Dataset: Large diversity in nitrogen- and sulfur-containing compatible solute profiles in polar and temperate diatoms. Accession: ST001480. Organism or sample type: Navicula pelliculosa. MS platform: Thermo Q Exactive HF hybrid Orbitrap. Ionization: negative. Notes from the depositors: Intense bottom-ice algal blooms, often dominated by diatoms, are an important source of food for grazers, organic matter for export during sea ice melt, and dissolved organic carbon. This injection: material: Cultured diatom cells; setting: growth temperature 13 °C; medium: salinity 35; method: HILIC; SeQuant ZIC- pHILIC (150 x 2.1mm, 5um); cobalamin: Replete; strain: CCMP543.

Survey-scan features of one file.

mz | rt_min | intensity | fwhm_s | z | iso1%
81.045 | 5.04 | 3.1e5 | 12 | - | -
214.082 | 5.04 | 1.8e5 | 7 | - | -
99.019 | 5.04 | 1.8e5 | 12 | - | -
60.974 | 5.04 | 1.4e5 | 12 | - | -
100.039 | 5.04 | 8.3e4 | 11 | - | -
60.967 | 5.07 | 1.5e5 | 5 | - | -
128.034 | 5.07 | 9.1e4 | 6 | - | -
194.939 | 5.10 | 1.9e5 | 126 | - | -
162.067 | 5.10 | 1.5e5 | 9 | - | -
61.027 | 5.12 | 3.2e5 | 22 | - | -
71.013 | 5.12 | 1.5e5 | 10 | - | -
173.957 | 5.12 | 1.1e5 | 8 | - | -
239.140 | 5.12 | 1.1e5 | 22 | - | -
227.202 | 5.14 | 1.5e5 | 59 | - | -
227.521 | 5.14 | 1.2e5 | 7 | - | -
60.957 | 5.17 | 2.8e5 | 22 | - | -
148.952 | 5.17 | 1.6e5 | 78 | - | -
78.966 | 5.18 | 1.1e5 | 5 | - | -
72.008 | 5.18 | 9.1e4 | 6 | - | -
261.097 | 5.20 | 4.5e5 | 31 | - | -
99.925 | 5.20 | 1.4e5 | 30 | - | -
265.148 | 5.20 | 1.1e5 | 10 | - | -
60.869 | 5.21 | 6.7e5 | 6 | - | -
82.040 | 5.21 | 6.0e5 | 4 | - | -
120.056 | 5.21 | 5.7e5 | 11 | - | -
92.024 | 5.21 | 5.1e5 | 5 | - | -
173.083 | 5.21 | 2.2e5 | 11 | - | -
293.176 | 5.21 | 1.6e5 | 8 | - | -
138.019 | 5.21 | 1.0e5 | 12 | - | -
80.011 | 5.23 | 1.1e5 | 13 | - | -
101.060 | 5.24 | 1.5e5 | 36 | - | -
137.940 | 5.24 | 1.3e5 | 17 | - | -
235.954 | 5.24 | 1.1e5 | 8 | - | -
61.027 | 5.27 | 2.8e5 | 11 | - | -
90.970 | 5.27 | 1.1e5 | 7 | - | -
115.039 | 5.29 | 1.2e5 | 28 | - | -
162.959 | 5.29 | 8.1e4 | 9 | - | -
145.051 | 5.31 | 7.1e5 | 6 | - | -
136.051 | 5.31 | 3.6e5 | 13 | - | -
65.997 | 5.31 | 2.8e5 | 7 | - | -
95.024 | 5.31 | 2.1e5 | 14 | - | -
123.901 | 5.32 | 1.3e5 | 13 | - | -
102.055 | 5.32 | 1.3e5 | 50 | - | -
128.034 | 5.32 | 1.2e5 | 12 | - | -
272.884 | 5.32 | 1.2e5 | 7 | - | -
60.979 | 5.34 | 2.3e5 | 19 | - | -
214.080 | 5.34 | 2.0e5 | 47 | - | -
64.000 | 5.34 | 1.7e5 | 27 | - | -
117.928 | 5.35 | 3.1e5 | 66 | - | -
301.806 | 5.35 | 8.8e4 | 18 | - | -
227.523 | 5.38 | 2.3e5 | 24 | - | -
60.974 | 5.38 | 1.5e5 | 15 | - | -
154.947 | 5.40 | 4.0e5 | 106 | - | -
61.017 | 5.40 | 2.4e5 | 14 | - | -
60.967 | 5.41 | 2.2e5 | 9 | - | -
297.153 | 5.41 | 1.3e5 | 13 | - | -
77.968 | 5.41 | 1.1e5 | 7 | - | -
60.869 | 5.44 | 6.6e5 | 17 | - | -
188.939 | 5.44 | 1.2e5 | 16 | - | -
215.092 | 5.46 | 1.4e5 | 11 | - | -
96.008 | 5.49 | 1.7e5 | 13 | - | -
96.984 | 5.49 | 1.5e5 | 20 | - | -
60.974 | 5.51 | 1.5e5 | 13 | - | -
78.966 | 5.51 | 1.0e5 | 8 | - | -
72.008 | 5.52 | 1.4e5 | 19 | - | -
112.998 | 5.52 | 1.2e5 | 10 | - | -
87.044 | 5.52 | 1.1e5 | 4 | - | -
105.045 | 5.54 | 6.4e5 | 5 | - | -
107.043 | 5.54 | 5.3e5 | 6 | - | -
133.051 | 5.54 | 4.2e5 | 6 | - | -
60.979 | 5.54 | 2.6e5 | 23 | - | -
249.977 | 5.55 | 7.0e5 | 355 | - | -
100.039 | 5.57 | 1.3e5 | 6 | - | -
61.002 | 5.58 | 4.8e5 | 14 | - | -
82.029 | 5.60 | 7.0e5 | 4 | - | -
111.055 | 5.60 | 6.8e5 | 5 | - | -
121.051 | 5.60 | 6.6e5 | 6 | - | -
105.045 | 5.60 | 6.5e5 | 5 | - | -
163.062 | 5.60 | 6.2e5 | 6 | - | -
110.035 | 5.60 | 5.8e5 | 8 | - | -
133.051 | 5.60 | 5.8e5 | 5 | - | -
150.066 | 5.60 | 5.7e5 | 6 | - | -
148.051 | 5.60 | 5.7e5 | 6 | - | -
130.040 | 5.60 | 5.5e5 | 7 | - | -
131.035 | 5.60 | 5.5e5 | 9 | - | -
134.035 | 5.60 | 5.3e5 | 4 | - | -
86.024 | 5.60 | 5.1e5 | 6 | - | -
123.055 | 5.60 | 4.8e5 | 4 | - | -
65.997 | 5.60 | 4.5e5 | 7 | - | -
157.051 | 5.60 | 4.5e5 | 8 | - | -
118.040 | 5.60 | 4.5e5 | 6 | - | -
159.067 | 5.60 | 3.9e5 | 8 | - | -
175.062 | 5.60 | 3.7e5 | 5 | - | -
99.019 | 5.60 | 3.4e5 | 12 | - | -
171.067 | 5.60 | 3.2e5 | 10 | - | -
173.083 | 5.60 | 2.8e5 | 7 | - | -
172.062 | 5.60 | 2.5e5 | 6 | - | -
134.046 | 5.64 | 4.1e5 | 8 | - | -
265.149 | 5.64 | 9.2e4 | 8 | - | -
195.905 | 5.66 | 1.7e5 | 125 | - | -
168.049 | 5.66 | 8.1e4 | 5 | - | -
91.039 | 5.69 | 7.2e5 | 19 | - | -
90.970 | 5.69 | 1.6e5 | 36 | - | -
239.140 | 5.69 | 1.4e5 | 21 | - | -
227.521 | 5.72 | 2.1e5 | 30 | - | -
206.163 | 5.74 | 1.1e5 | 10 | - | -
297.153 | 5.75 | 1.5e5 | 16 | - | -
60.957 | 5.78 | 2.6e5 | 26 | - | -
154.087 | 5.78 | 1.4e5 | 86 | - | -
64.000 | 5.78 | 1.4e5 | 9 | - | -
128.034 | 5.78 | 9.9e4 | 9 | - | -
60.869 | 5.80 | 7.0e5 | 11 | - | -
73.028 | 5.80 | 1.8e5 | 26 | - | -
87.044 | 5.81 | 1.5e5 | 32 | - | -
123.901 | 5.83 | 1.3e5 | 29 | - | -
88.003 | 5.83 | 9.1e4 | 11 | - | -
133.051 | 5.85 | 3.3e5 | 8 | - | -
147.067 | 5.85 | 2.7e5 | 11 | - | -
71.013 | 5.85 | 2.1e5 | 32 | - | -
138.066 | 5.85 | 1.7e5 | 7 | - | -
160.061 | 5.85 | 1.0e5 | 16 | - | -
101.060 | 5.86 | 1.2e5 | 10 | - | -
293.176 | 5.86 | 1.2e5 | 9 | - | -
157.012 | 5.86 | 9.0e4 | 7 | - | -
306.058 | 5.89 | 3.5e5 | 21 | - | -
61.017 | 5.91 | 2.1e5 | 8 | - | -
120.056 | 5.92 | 5.9e5 | 4 | - | -
105.045 | 5.92 | 4.3e5 | 10 | - | -
130.040 | 5.92 | 3.9e5 | 12 | - | -
171.067 | 5.92 | 3.7e5 | 9 | - | -
61.027 | 5.92 | 2.8e5 | 20 | - | -
188.939 | 5.92 | 1.7e5 | 20 | - | -
122.967 | 5.94 | 8.7e4 | 9 | - | -
99.925 | 5.97 | 1.2e5 | 23 | - | -
88.039 | 5.99 | 1.4e5 | 20 | - | -
243.062 | 6.02 | 2.2e5 | 16 | - | -
279.039 | 6.02 | 1.7e5 | 26 | - | -
239.140 | 6.03 | 1.1e5 | 7 | - | -
115.039 | 6.03 | 1.0e5 | 11 | - | -
100.985 | 6.06 | 1.8e5 | 11 | - | -
60.974 | 6.06 | 1.4e5 | 10 | - | -
227.521 | 6.09 | 1.8e5 | 6 | - | -
198.078 | 6.11 | 1.5e5 | 7 | - | -
61.005 | 6.13 | 2.5e5 | 9 | - | -
162.959 | 6.13 | 1.0e5 | 8 | - | -
68.013 | 6.14 | 4.9e5 | 12 | - | -
92.024 | 6.14 | 4.8e5 | 7 | - | -
120.056 | 6.14 | 4.7e5 | 7 | - | -
107.043 | 6.14 | 3.8e5 | 9 | - | -
121.051 | 6.14 | 3.3e5 | 7 | - | -
60.957 | 6.14 | 3.3e5 | 6 | - | -
131.035 | 6.14 | 2.9e5 | 11 | - | -
163.062 | 6.14 | 2.6e5 | 11 | - | -
107.024 | 6.14 | 2.2e5 | 13 | - | -
61.010 | 6.14 | 2.0e5 | 15 | - | -
186.078 | 6.14 | 1.9e5 | 7 | - | -
175.062 | 6.14 | 1.8e5 | 12 | - | -
173.957 | 6.16 | 1.2e5 | 8 | - | -
61.027 | 6.17 | 3.2e5 | 18 | - | -
249.970 | 6.17 | 2.4e5 | 119 | - | -
164.071 | 6.20 | 4.5e5 | 22 | - | -
129.091 | 6.20 | 6.9e4 | 9 | - | -
60.869 | 6.22 | 6.2e5 | 10 | - | -
61.004 | 6.22 | 1.8e5 | 15 | - | -
160.061 | 6.22 | 1.1e5 | 13 | - | -
60.957 | 6.23 | 2.5e5 | 6 | - | -
64.000 | 6.23 | 1.5e5 | 13 | - | -
71.013 | 6.23 | 1.5e5 | 17 | - | -
297.153 | 6.23 | 1.3e5 | 7 | - | -
90.970 | 6.23 | 1.3e5 | 11 | - | -
114.019 | 6.25 | 1.7e5 | 28 | - | -
102.055 | 6.25 | 1.5e5 | 16 | - | -
60.972 | 6.25 | 1.5e5 | 6 | - | -
145.051 | 6.26 | 5.7e5 | 6 | - | -
60.869 | 6.26 | 5.6e5 | 4 | - | -
88.039 | 6.28 | 1.2e5 | 7 | - | -
77.968 | 6.28 | 1.2e5 | 17 | - | -
146.965 | 6.30 | 1.2e5 | 6 | - | -
122.967 | 6.31 | 1.5e5 | 14 | - | -
148.952 | 6.31 | 1.3e5 | 17 | - | -
272.884 | 6.31 | 1.0e5 | 7 | - | -
101.023 | 6.31 | 8.4e4 | 8 | - | -
61.027 | 6.33 | 3.3e5 | 20 | - | -
227.519 | 6.33 | 2.3e5 | 59 | - | -
96.984 | 6.33 | 1.7e5 | 27 | - | -
239.140 | 6.33 | 1.0e5 | 16 | - | -
214.080 | 6.34 | 2.7e5 | 16 | - | -
80.011 | 6.34 | 1.3e5 | 20 | - | -
297.153 | 6.36 | 1.5e5 | 17 | - | -
162.959 | 6.36 | 9.2e4 | 8 | - | -
143.107 | 6.37 | 1.8e5 | 64 | - | -
265.149 | 6.37 | 1.2e5 | 13 | - | -
60.974 | 6.39 | 1.4e5 | 10 | - | -
115.039 | 6.39 | 1.1e5 | 12 | - | -
96.976 | 6.40 | 4.5e5 | 168 | - | -
133.051 | 6.42 | 3.2e5 | 6 | - | -
73.028 | 6.42 | 1.3e5 | 28 | - | -
198.078 | 6.42 | 1.2e5 | 13 | - | -
123.901 | 6.43 | 1.7e5 | 43 | - | -
120.056 | 6.47 | 5.5e5 | 4 | - | -
